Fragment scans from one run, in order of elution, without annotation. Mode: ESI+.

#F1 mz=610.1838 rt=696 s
m/e,RA
610.1823,352
578.1288,153
577.1240,126
571.9424,60
497.4511,57
424.2792,58
400.9826,85
358.0644,99
357.0690,584
356.0720,315
355.0692,1000
281.0509,242
268.9955,110
222.0846,100
221.0856,85
183.1375,95
89.0589,44
73.0482,54

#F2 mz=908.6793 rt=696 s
m/e,RA
908.6802,1000
906.5984,7
892.6420,8
880.7610,5
876.6414,8
842.5317,12
780.5630,24
773.4712,6
764.5287,6
537.2721,7
456.4858,17
455.4832,10
454.4786,41
439.2261,6
342.2950,8
183.0941,13

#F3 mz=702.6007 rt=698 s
m/e,RA
702.6008,1000
689.6095,6
685.5891,7
627.4346,11
576.4069,13
421.6882,6
369.3495,6
323.1475,12
311.2347,16
229.0825,8
226.1363,12
199.1319,19
76.0742,22

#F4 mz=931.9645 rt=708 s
m/e,RA
931.9611,46
879.7823,11
482.5034,15
481.4997,85
481.4120,10
480.4967,417
479.4935,1000
455.4836,43
454.4810,310
453.4781,921
453.2993,11
242.2849,11
226.9471,11
186.2203,13

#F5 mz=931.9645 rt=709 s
m/e,RA
931.9573,36
915.7446,20
491.3780,20
481.5008,97
480.4966,445
479.4932,1000
455.4901,56
454.5353,12
454.4792,413
453.4780,796
268.3004,12
57.0689,14

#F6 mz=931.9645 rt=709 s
m/e,RA
631.5011,11
566.3965,22
481.5024,32
480.4966,448
479.4938,779
455.4858,69
454.4806,414
453.4778,1000
353.2811,33
337.2747,32
270.3079,13
269.2995,30
268.2998,67
214.2527,14
186.2201,62
133.0869,11
111.1154,33
57.0707,18

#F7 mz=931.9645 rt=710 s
m/e,RA
899.7088,18
743.6078,17
481.4974,100
480.4964,419
479.4931,972
455.4814,81
455.4318,30
454.4799,431
453.4775,1000
359.1364,20
268.2998,63
242.2847,26
188.2276,28
187.2265,35
186.2211,120
184.0694,28
131.0841,33
57.0693,48

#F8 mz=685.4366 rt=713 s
m/e,RA
685.4365,1000

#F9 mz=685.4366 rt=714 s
m/e,RA
685.4368,1000
678.9238,6

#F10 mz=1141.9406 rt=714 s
m/e,RA
1141.9402,194
664.4566,17
663.4506,44
481.5006,46
480.4964,340
479.4943,1000
268.2985,16

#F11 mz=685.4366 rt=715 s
m/e,RA
685.4351,1000
498.2877,134
492.2480,111
430.3426,157
403.2942,279
333.1672,165
319.1583,52
312.2986,334
289.1361,369
247.0870,239
240.2290,483
195.0622,118
147.1136,255
121.0994,69
109.1030,328
84.0802,446

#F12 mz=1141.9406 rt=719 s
m/e,RA
1141.9369,197
665.4612,28
663.4561,57
481.4987,52
480.4962,361
480.2161,13
479.4934,1000
437.1974,11
431.3957,23
306.1066,12
268.2974,29
187.2251,25

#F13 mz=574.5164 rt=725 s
m/e,RA
574.5184,1000
560.5403,19
407.3446,35
394.3280,7
306.2410,23
281.0554,9
278.2787,12
251.1817,5
186.2210,45
164.9208,23
152.1121,24
138.0645,25

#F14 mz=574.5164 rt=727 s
m/e,RA
574.5158,1000
463.4359,86
375.2632,53
291.1682,332
209.0767,363
195.0824,338
109.1026,752
107.0843,366
93.0708,474
83.0835,268
67.0541,308

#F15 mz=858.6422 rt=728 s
m/e,RA
858.6415,1000
814.6151,16
778.5280,5
757.4807,30
495.1410,5
319.1325,16
301.1349,10
256.1313,12
197.0768,11

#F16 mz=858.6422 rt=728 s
m/e,RA
858.6423,1000
719.4654,16
680.4598,17
521.2198,17
500.4081,24
494.3076,31
447.2320,16
397.3091,40
332.3422,18
295.1471,25
235.0891,19
220.1450,29
194.0935,26
184.0775,20
179.0689,17
175.1097,16
155.0807,32
143.0286,17

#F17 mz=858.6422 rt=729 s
m/e,RA
858.6401,1000
843.6011,8
722.4718,8
607.4229,11
498.5827,24

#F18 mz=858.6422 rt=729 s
m/e,RA
858.6429,1000
840.6373,27
825.5814,16
813.5626,37
686.4666,40
478.4225,19
436.3589,40
430.3656,34
403.3239,23
392.2226,17
357.2752,45
321.2395,27
313.2734,30
202.0430,55
178.9984,33
161.0946,28
84.0166,49
69.0686,23

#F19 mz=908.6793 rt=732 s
m/e,RA
908.6799,1000
905.8289,5
878.0921,12
875.6942,13
874.6436,8
644.0831,17
531.3282,8
313.2912,10
280.0634,24

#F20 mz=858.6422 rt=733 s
m/e,RA
858.6412,1000
714.4886,9
676.4901,24
641.4594,7
602.5680,9
579.5312,32
323.1478,7

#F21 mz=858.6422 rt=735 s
m/e,RA
858.6420,1000
840.7619,10
840.6364,9
813.6407,5
801.5762,16
605.4764,8
549.2393,6
544.4443,14
442.2896,5
431.3671,16
374.2154,17
365.3188,14
341.2097,11
239.2353,7
177.1672,20
176.0994,8
115.0734,7

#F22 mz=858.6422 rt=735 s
m/e,RA
858.6432,1000
701.5530,14
655.4943,14
604.4972,15
590.2664,13
448.2734,21
431.3692,11
430.3560,21
391.3256,26
291.1187,15
246.0912,15
203.0534,10
152.0694,11
147.1159,18
135.1195,27
125.0575,23
82.0405,26
68.0574,19

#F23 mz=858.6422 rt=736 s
m/e,RA
858.6421,1000
740.5542,9
722.5460,8
587.4112,11
449.2483,12
432.3695,16
430.3658,23
386.1443,10
346.1968,10
334.2415,10
295.2431,8
251.1625,21
202.0446,17
183.0641,7
181.0497,12
121.0995,13
109.1015,27
96.0877,29

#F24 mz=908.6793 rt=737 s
m/e,RA
908.6758,1000
878.6624,82
876.6494,115
874.6353,39
847.6463,107
696.5933,32
640.5184,54
633.6343,71
537.3370,25
510.2975,27
508.3445,40
455.2474,45
407.3193,83
278.2322,104
247.0959,104
236.2059,21
209.0748,64
111.0895,84

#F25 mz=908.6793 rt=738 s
m/e,RA
908.6816,1000
879.6705,26
877.6493,41
876.6583,60
865.5489,29
735.4846,37
724.4917,66
539.2324,33
519.4358,22
474.3057,49
405.2227,56
385.2338,72
362.2054,29
320.1580,37
299.2756,31
252.1360,36
99.1166,27
83.0888,25

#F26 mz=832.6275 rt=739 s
m/e,RA
832.6282,1000
817.5558,17
804.5692,11
796.5556,17
543.4036,10
494.3031,11
465.3915,14
461.2945,11
318.2126,11
293.1400,11
203.0499,14
184.0700,10
175.1455,13
108.0883,12
101.0957,16
95.0103,12
89.0603,20
83.0848,14

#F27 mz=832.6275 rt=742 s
m/e,RA
832.6270,1000
690.4835,10
494.3092,14
436.2157,12
409.2580,14
404.3480,29
377.2288,11
361.2403,10
341.1716,20
328.2401,18
225.1615,15
208.1220,19
184.0732,10
175.1481,11
172.1153,15
112.0116,19
98.0804,14
79.0532,18

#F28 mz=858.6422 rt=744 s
m/e,RA
858.6417,1000
779.5560,29
724.4540,31
715.5771,34
492.1344,22
477.4250,45
477.2601,34
446.2232,20
431.3668,25
430.3647,79
392.3847,41
316.3940,24
276.1266,43
209.0712,25
192.0623,35
112.0108,45
97.0211,47
81.0710,24

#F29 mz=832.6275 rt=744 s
m/e,RA
832.6276,1000
801.5555,6
800.5970,8
724.5652,8
664.4127,11
469.2986,10
412.3185,9
409.2323,9
199.1125,8
185.0454,7

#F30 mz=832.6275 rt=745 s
m/e,RA
832.6256,1000
801.5643,22
799.5894,8
739.5878,11
725.5811,23
632.4963,12
588.5439,20
424.2726,17
329.1348,13
311.1472,8
241.0816,17
218.1131,14
199.1494,17
195.1370,22
158.9628,37
156.0855,12
85.1008,15
64.0164,38

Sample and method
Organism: Tunicata
Acquired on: 6545 Q-TOF LC/MS
Preparation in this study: Tunicate extracts, some SPE fractions, analysed on an Agilent 6545 Q-TOF LC/MS.
Study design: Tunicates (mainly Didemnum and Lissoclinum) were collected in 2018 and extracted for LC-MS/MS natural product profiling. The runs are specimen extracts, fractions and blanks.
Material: tunicate
Method: Agilent 6545 Q-TOF LC/MS
Dataset: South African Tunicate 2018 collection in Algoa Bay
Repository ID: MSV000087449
